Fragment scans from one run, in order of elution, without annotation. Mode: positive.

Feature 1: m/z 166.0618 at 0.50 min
dominant (30-100%): [120.050; 103.021]
intermediate (5-30%): [121.054; 91.020; 93.035; 104.025]
minor (0-5%): [79.018; 77.002; 118.035; 95.015]

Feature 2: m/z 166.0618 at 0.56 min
dominant (30-100%): [120.050; 103.021]
intermediate (5-30%): [91.019; 121.054; 104.025; 93.035; 77.001]
minor (0-5%): [79.017; 95.015; 119.043; 105.012; 118.034; 107.017]

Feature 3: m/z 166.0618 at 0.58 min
dominant (30-100%): [120.050; 103.021]
intermediate (5-30%): [91.019; 121.054; 93.035; 104.025; 79.018]
minor (0-5%): [77.001; 105.013; 95.016; 102.013; 119.042; 118.035]

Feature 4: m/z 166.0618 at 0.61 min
dominant (30-100%): [120.050; 103.021]
intermediate (5-30%): [121.054; 91.019; 93.035; 104.025; 77.001]
minor (0-5%): [79.017; 95.015; 107.016; 119.042]

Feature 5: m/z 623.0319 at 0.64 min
dominant (30-100%): [623.032; 540.004; 477.986; 558.016]
intermediate (5-30%): [475.989; 393.962; 455.983; 413.969; 415.966; 331.943; 541.005; 351.951; 289.930; 457.980]
minor (0-5%): [269.923; 291.925; 353.946; 373.956; 395.960; 478.984; 329.947; 125.962; 290.914]

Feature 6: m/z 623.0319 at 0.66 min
dominant (30-100%): [623.032; 540.004; 477.985]
intermediate (5-30%): [558.015; 393.963; 475.989; 455.983; 413.970; 415.966; 331.943; 541.007; 351.951; 289.930; 457.978]
minor (0-5%): [353.945; 391.967; 373.956; 395.960; 333.939; 290.914; 478.984; 559.018; 291.925; 329.949]

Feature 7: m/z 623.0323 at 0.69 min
dominant (30-100%): [623.032; 540.004; 477.984; 558.016]
intermediate (5-30%): [393.963; 475.989; 455.981; 413.969; 415.965; 331.942; 541.005; 351.950; 457.980; 289.929]
minor (0-5%): [287.934; 395.957; 478.984; 269.922; 291.925; 353.945; 290.913; 125.963]

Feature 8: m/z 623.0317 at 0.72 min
dominant (30-100%): [623.031; 540.004; 477.985]
intermediate (5-30%): [558.015; 475.989; 393.963; 455.983; 413.970; 415.965; 331.943; 541.006; 351.950; 289.929; 457.980]
minor (0-5%): [353.945; 269.922; 373.955; 311.935; 290.914; 395.958; 291.926; 391.967]

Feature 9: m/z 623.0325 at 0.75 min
dominant (30-100%): [623.032; 540.004; 477.985]
intermediate (5-30%): [558.015; 475.989; 393.963; 455.983; 413.970; 415.967; 541.007; 331.943; 351.950; 289.930; 457.978]
minor (0-5%): [329.947; 269.922; 287.935; 290.914]

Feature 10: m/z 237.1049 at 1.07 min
dominant (30-100%): [120.051]
intermediate (5-30%): [132.052; 166.062; 172.019; 200.016; 117.026; 105.036; 192.082; 130.036; 135.054; 174.032; 107.016]
minor (0-5%): [234.933; 116.020; 144.021; 121.056; 146.036; 189.022]

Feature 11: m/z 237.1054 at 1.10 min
dominant (30-100%): [120.051; 132.053]
intermediate (5-30%): [172.016; 200.012; 103.021; 130.037; 166.061; 133.057; 107.017; 118.035; 145.998; 116.017; 91.019; 105.039; 192.080; 115.023; 145.019; 149.035; 144.016; 174.036; 202.996]

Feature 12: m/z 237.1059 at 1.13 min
dominant (30-100%): [120.050; 132.052]
intermediate (5-30%): [172.014; 103.021; 192.079; 166.063; 130.037; 105.038; 117.028; 116.017; 148.013; 174.035; 135.051; 144.017; 107.015]
minor (0-5%): [121.051; 133.058; 145.020; 170.937; 131.024; 93.032; 167.064; 145.996; 118.029; 200.014; 176.091]

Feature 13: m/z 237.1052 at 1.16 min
dominant (30-100%): [120.050; 132.052]
intermediate (5-30%): [172.015; 200.014; 166.062; 105.037; 130.036; 201.902; 133.055; 192.082; 119.039; 116.017; 117.028; 95.053; 146.034; 144.018; 120.017]

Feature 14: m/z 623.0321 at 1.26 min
dominant (30-100%): [623.032; 540.004; 477.985]
intermediate (5-30%): [558.015; 393.963; 475.990; 455.982; 413.970; 415.966; 541.007; 331.943; 351.950; 457.978; 289.929; 269.922]
minor (0-5%): [353.946; 290.915; 373.956; 395.960; 478.986; 333.940; 125.962; 287.933; 559.019]

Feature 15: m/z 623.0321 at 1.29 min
dominant (30-100%): [623.032; 540.004; 477.985; 558.015]
intermediate (5-30%): [455.983; 393.963; 475.989; 415.967; 413.971; 541.005; 331.943; 351.950; 289.929; 457.981]
minor (0-5%): [353.945; 478.985; 269.921; 333.939; 290.916; 373.955; 287.934]

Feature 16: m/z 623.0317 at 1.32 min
dominant (30-100%): [623.032; 540.004; 477.986]
intermediate (5-30%): [558.014; 393.963; 475.989; 455.982; 413.970; 415.965; 331.943; 541.006; 351.950; 289.930; 457.978]
minor (0-5%): [269.922; 559.015; 373.957; 311.935; 329.946; 353.947; 287.936; 125.962; 290.913]

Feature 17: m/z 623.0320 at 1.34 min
dominant (30-100%): [623.032; 540.004; 477.985]
intermediate (5-30%): [558.015; 393.963; 475.990; 455.982; 413.969; 415.967; 331.943; 541.005; 351.950; 457.976; 289.929]
minor (0-5%): [353.945; 478.983; 287.933; 395.959; 311.936; 290.915; 329.946]

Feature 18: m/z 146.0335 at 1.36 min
dominant (30-100%): [146.033]
intermediate (5-30%): [104.018; 117.027; 118.034; 128.018; 91.018; 77.001]
minor (0-5%): [129.016]

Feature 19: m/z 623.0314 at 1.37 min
dominant (30-100%): [623.031; 540.004; 477.986]
intermediate (5-30%): [558.014; 393.963; 455.982; 475.989; 331.943; 413.971; 415.965; 541.007; 289.930; 351.951; 457.978]
minor (0-5%): [353.946; 478.981; 269.922; 395.960; 373.955; 333.937]

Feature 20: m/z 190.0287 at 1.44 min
dominant (30-100%): [162.030; 144.017]
intermediate (5-30%): [116.018; 163.033; 89.003]
minor (0-5%): [145.021; 190.027; 146.034; 173.025; 128.019; 81.033; 117.018]

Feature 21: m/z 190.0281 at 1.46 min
dominant (30-100%): [162.030; 144.017]
intermediate (5-30%): [116.019; 163.034; 89.003]
minor (0-5%): [190.030; 145.020; 117.022]

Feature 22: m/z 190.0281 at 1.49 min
dominant (30-100%): [162.030; 144.017; 116.018]
intermediate (5-30%): [89.003; 163.032]
minor (0-5%): [190.028; 145.018; 117.023; 134.031]

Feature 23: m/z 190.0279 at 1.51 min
dominant (30-100%): [162.030; 144.018; 116.018]
intermediate (5-30%): [163.032; 89.004]
minor (0-5%): [145.024; 117.021]

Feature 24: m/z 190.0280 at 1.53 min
dominant (30-100%): [162.030; 144.017; 116.018]
intermediate (5-30%): [163.034; 89.003]
minor (0-5%): [145.020; 134.033; 117.022; 190.030]

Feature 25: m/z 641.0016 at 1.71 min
dominant (30-100%): [602.025]

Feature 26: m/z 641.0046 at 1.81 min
dominant (30-100%): [602.025]
intermediate (5-30%): [603.020; 309.476]

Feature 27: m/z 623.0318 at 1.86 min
dominant (30-100%): [623.032; 540.003; 477.985]
intermediate (5-30%): [558.015; 393.962; 475.990; 455.982; 413.969; 415.966; 541.006; 331.942; 351.951; 457.977; 289.929]
minor (0-5%): [290.913; 353.945; 269.921; 291.924; 478.983; 329.946; 287.933]

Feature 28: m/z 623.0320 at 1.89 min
dominant (30-100%): [623.032; 540.004; 477.985]
intermediate (5-30%): [558.014; 475.989; 393.962; 455.982; 415.966; 413.969; 331.943; 541.006; 351.950; 289.930; 457.978]
minor (0-5%): [395.961; 329.945; 373.955; 269.921; 290.914; 478.983; 353.945; 291.925; 333.938]

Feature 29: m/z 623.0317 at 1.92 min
dominant (30-100%): [623.031; 540.004; 477.986]
intermediate (5-30%): [558.015; 475.990; 393.963; 455.982; 413.970; 415.965; 331.944; 541.007; 351.950; 289.929; 457.977]
minor (0-5%): [353.946; 290.914; 287.934; 373.957; 269.923]

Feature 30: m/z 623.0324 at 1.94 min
dominant (30-100%): [623.032; 540.004; 477.985]
intermediate (5-30%): [558.015; 475.990; 393.962; 455.983; 413.970; 331.942; 415.966; 541.008; 351.950; 289.930; 457.979]
minor (0-5%): [353.945; 373.956; 478.986; 333.940; 395.959; 290.915; 291.926; 559.018; 269.922; 287.933]

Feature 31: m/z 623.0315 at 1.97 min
dominant (30-100%): [623.032; 540.004; 477.985]
intermediate (5-30%): [558.014; 475.990; 393.962; 455.981; 413.970; 415.965; 331.943; 541.006; 351.950; 289.929]
minor (0-5%): [457.978; 353.947; 333.937; 373.956; 478.984; 290.913; 559.018; 269.921; 287.933; 125.961]

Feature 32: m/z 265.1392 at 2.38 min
dominant (30-100%): [120.051; 72.043]
intermediate (5-30%): [166.062; 116.039; 121.054; 103.022; 121.032; 131.019; 81.034; 117.040; 67.016; 70.027; 180.991; 161.025; 145.001; 149.033]

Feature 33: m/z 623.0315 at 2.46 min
dominant (30-100%): [623.032; 540.004; 477.985; 558.015]
intermediate (5-30%): [475.990; 393.963; 455.982; 331.943; 413.970; 415.965; 541.006; 351.950; 457.977; 289.929]
minor (0-5%): [353.946; 373.955; 395.960; 478.984; 329.947; 290.915; 269.920; 287.934; 291.926]

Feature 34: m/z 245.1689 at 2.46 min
dominant (30-100%): [86.060]
intermediate (5-30%): [87.065; 225.980; 132.074; 207.967; 93.035]
minor (0-5%): [163.974; 162.030; 69.031; 174.039; 131.058; 134.003; 107.054; 181.982; 198.096; 144.017]

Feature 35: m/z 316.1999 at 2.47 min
dominant (30-100%): [102.058]
intermediate (5-30%): [123.087; 316.200; 159.088; 173.105; 115.010; 128.078; 84.046; 86.062; 149.032; 114.058; 107.053; 142.022; 116.039; 227.042; 81.033; 120.053; 179.012; 135.053; 167.053; 97.030]

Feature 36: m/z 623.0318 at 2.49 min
dominant (30-100%): [623.031; 540.004; 477.985]
intermediate (5-30%): [558.016; 393.963; 475.989; 455.982; 413.970; 415.967; 331.943; 541.006; 351.951; 289.930; 457.979]
minor (0-5%): [269.921; 329.947; 125.962; 353.945; 478.985; 290.915]

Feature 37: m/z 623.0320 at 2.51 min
dominant (30-100%): [623.032; 540.004; 477.986]
intermediate (5-30%): [558.016; 393.963; 475.989; 455.982; 413.970; 415.966; 541.006; 331.942; 351.950; 457.978; 289.929]
minor (0-5%): [287.933; 269.922; 353.944; 373.955; 395.957; 333.938; 290.913; 291.925; 125.962; 478.984; 329.947; 559.016; 352.934]

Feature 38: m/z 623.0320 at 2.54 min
dominant (30-100%): [623.032; 540.004; 477.985]
intermediate (5-30%): [558.016; 393.964; 475.989; 455.982; 413.970; 415.967; 331.943; 541.006; 351.951; 289.930; 457.979]
minor (0-5%): [269.922; 333.939; 287.934; 290.913; 395.960; 353.945]

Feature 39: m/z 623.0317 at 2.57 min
dominant (30-100%): [623.032; 540.004; 477.985; 558.014]
intermediate (5-30%): [475.989; 393.963; 455.982; 413.969; 415.965; 541.007; 331.942; 351.949; 289.930]
minor (0-5%): [457.977; 478.981; 353.946; 269.922; 290.914; 373.955; 395.958; 333.938; 287.933]

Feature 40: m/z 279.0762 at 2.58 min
dominant (30-100%): [124.057; 108.012; 204.023; 155.986; 186.011]
intermediate (5-30%): [213.094; 92.014; 279.077; 122.042; 205.025; 125.059]
minor (0-5%): [95.026; 123.050; 109.015; 110.028; 157.984; 156.986; 214.097; 120.050; 93.020; 125.042]

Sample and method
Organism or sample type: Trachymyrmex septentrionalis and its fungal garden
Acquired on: impact HD
Extract: dichloromethane:methanol 2:1
Material: fungus garden
Latitude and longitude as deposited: 34.59 N, 78.45 W
Title: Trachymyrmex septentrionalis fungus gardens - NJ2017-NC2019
